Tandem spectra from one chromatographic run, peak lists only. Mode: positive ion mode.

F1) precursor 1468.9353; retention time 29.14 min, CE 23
260.5706 = 844 | 193.4076 = 977 | 174.4219 = 999

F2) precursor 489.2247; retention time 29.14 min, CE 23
489.2254 = 999 | 468.2675 = 60 | 395.2581 = 72
315.3101 = 74 | 290.0366 = 69 | 268.7113 = 70
203.9337 = 60

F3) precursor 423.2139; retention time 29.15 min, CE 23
423.2137 = 999 | 409.8656 = 90 | 317.9435 = 75
270.2164 = 77 | 253.9179 = 91 | 146.0895 = 78
134.1547 = 80 | 133.1198 = 80 | 67.9377 = 88
61.8857 = 78

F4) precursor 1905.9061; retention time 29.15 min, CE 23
1694.0114 = 729 | 1585.2572 = 999 | 711.0426 = 679
565.0980 = 800 | 447.9713 = 745 | 280.3863 = 721
195.0435 = 712

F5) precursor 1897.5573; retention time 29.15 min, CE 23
1767.2009 = 939 | 1468.4427 = 999 | 1210.3469 = 874
669.9330 = 845 | 488.0989 = 917 | 401.4285 = 939
385.0793 = 871 | 265.1499 = 797 | 235.9640 = 820
227.8170 = 819

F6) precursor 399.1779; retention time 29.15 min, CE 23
399.1781 = 999 | 254.3417 = 24 | 202.0890 = 43
138.3332 = 26 | 131.2791 = 24 | 92.4300 = 24
84.5894 = 24 | 64.5284 = 25 | 61.6367 = 25
53.9189 = 28

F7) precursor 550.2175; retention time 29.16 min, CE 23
329.1706 = 221 | 207.8336 = 192 | 203.0853 = 999
200.8604 = 216 | 165.8240 = 189 | 121.0532 = 201
65.8814 = 197

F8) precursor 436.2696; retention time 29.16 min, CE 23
223.0211 = 497 | 202.0658 = 999 | 169.8864 = 637
150.0044 = 522 | 103.9742 = 572 | 101.9132 = 569

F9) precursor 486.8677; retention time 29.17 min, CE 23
456.5450 = 880 | 380.1169 = 980 | 340.9626 = 999
248.2080 = 832 | 177.9959 = 906 | 76.9753 = 915

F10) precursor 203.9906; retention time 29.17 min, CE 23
203.9908 = 999 | 193.8799 = 152 | 138.9392 = 149

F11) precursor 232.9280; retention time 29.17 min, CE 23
221.6001 = 962 | 72.7150 = 999

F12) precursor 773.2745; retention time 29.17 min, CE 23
719.1339 = 509 | 527.8077 = 536 | 468.4805 = 499
202.0658 = 999 | 193.2068 = 530 | 146.0109 = 601
121.0991 = 526

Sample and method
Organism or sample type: Homo sapiens
Mass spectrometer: Thermo Orbitrap Exploris 240
Time: 48 hours post infection
Material: cultured fibroblast cells
Strain: HFF-hTERT fibroblasts
Treatment: mock infection
Sample: chromatography: Reversed phase; Phenomenex Kinetex C18 (100 x 2.1mm,2.6um); infection status: Uninfected
Dataset: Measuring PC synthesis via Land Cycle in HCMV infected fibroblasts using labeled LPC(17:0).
